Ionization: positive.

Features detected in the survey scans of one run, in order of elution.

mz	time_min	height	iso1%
257.975	6.59	2.0e3	-
256.954	6.59	2.6e3	-
169.027	6.59	2.4e3	-
440.406	6.60	8.4e3	33
229.142	6.60	4.2e3	-
384.307	6.61	2.9e3	-
111.014	6.61	2.1e3	-
146.977	6.61	3.3e3	-
414.757	6.61	2.0e3	-
502.262	6.62	1.0e4	24
464.536	6.62	6.7e3	-
358.368	6.62	5.2e3	-
231.904	6.62	3.5e3	-
824.533	6.62	3.2e3	44
243.647	6.62	3.0e3	-
441.204	6.62	2.8e3	-
443.245	6.62	2.5e3	-
292.300	6.62	3.0e3	-
482.233	6.63	5.5e3	-
508.375	6.63	7.3e3	24
780.508	6.63	6.1e3	42
273.663	6.63	2.3e3	-
548.374	6.64	7.8e3	35
369.348	6.64	4.9e3	-
472.359	6.64	4.7e3	-
506.356	6.64	4.3e3	-
368.353	6.64	1.1e4	-
369.355	6.64	4.9e3	-
272.936	6.64	4.8e3	-
246.125	6.64	4.2e3	29
468.305	6.64	3.9e3	-
560.410	6.65	2.7e3	38
255.945	6.66	7.7e3	-
301.072	6.66	4.2e3	-
471.331	6.66	3.8e3	-
297.239	6.66	3.0e3	-
736.480	6.66	8.3e3	37
261.127	6.66	4.3e3	-
421.234	6.67	3.1e3	-
266.935	6.67	2.5e3	-
510.355	6.67	8.5e3	26
256.954	6.67	3.1e3	-
713.437	6.67	2.2e3	-
215.924	6.67	2.1e3	-
344.875	6.67	2.1e3	-
282.903	6.68	3.5e3	-
233.077	6.68	2.1e3	-
274.656	6.68	2.0e3	-
166.101	6.68	2.6e3	-
223.990	6.68	2.0e3	-
218.148	6.69	3.3e3	-
284.226	6.69	2.6e3	-
150.102	6.69	2.4e3	-
371.273	6.70	8.0e3	31
692.456	6.70	7.8e3	34
693.456	6.70	2.9e3	23
350.325	6.70	3.8e3	-
722.504	6.70	2.5e3	45
255.137	6.70	2.1e3	-
305.266	6.71	4.2e3	-
413.267	6.71	3.9e3	-
349.294	6.72	2.9e3	-
678.474	6.72	2.9e3	47
359.244	6.72	2.6e3	-
266.935	6.72	2.4e3	-
228.229	6.72	2.0e3	-
648.432	6.73	6.4e3	36
252.136	6.73	2.2e3	-
758.563	6.73	3.7e3	-
216.086	6.73	2.2e3	-
452.314	6.74	9.6e3	25
786.599	6.74	3.8e3	-
634.453	6.74	4.7e3	33
246.125	6.74	3.8e3	30
472.356	6.75	4.1e3	-
256.958	6.75	2.5e3	-
301.077	6.75	4.4e3	-
169.045	6.75	2.5e3	-
759.572	6.75	2.1e3	-
215.924	6.75	2.1e3	-
218.148	6.76	3.4e3	-
236.999	6.76	3.2e3	-
463.258	6.76	2.5e3	57
282.907	6.76	3.2e3	-
582.374	6.76	2.9e3	-
590.423	6.77	5.8e3	38
604.410	6.77	5.8e3	36
266.932	6.77	2.5e3	-
578.419	6.77	2.2e3	-
238.943	6.77	3.0e3	-
166.106	6.78	2.8e3	-
713.447	6.78	2.7e3	-
546.400	6.78	5.5e3	-
282.903	6.78	3.6e3	-
560.379	6.79	4.6e3	-
788.608	6.79	2.3e3	-
124.961	6.80	3.3e3	-
551.355	6.80	2.3e3	31
237.002	6.80	2.9e3	-
173.131	6.80	2.7e3	-
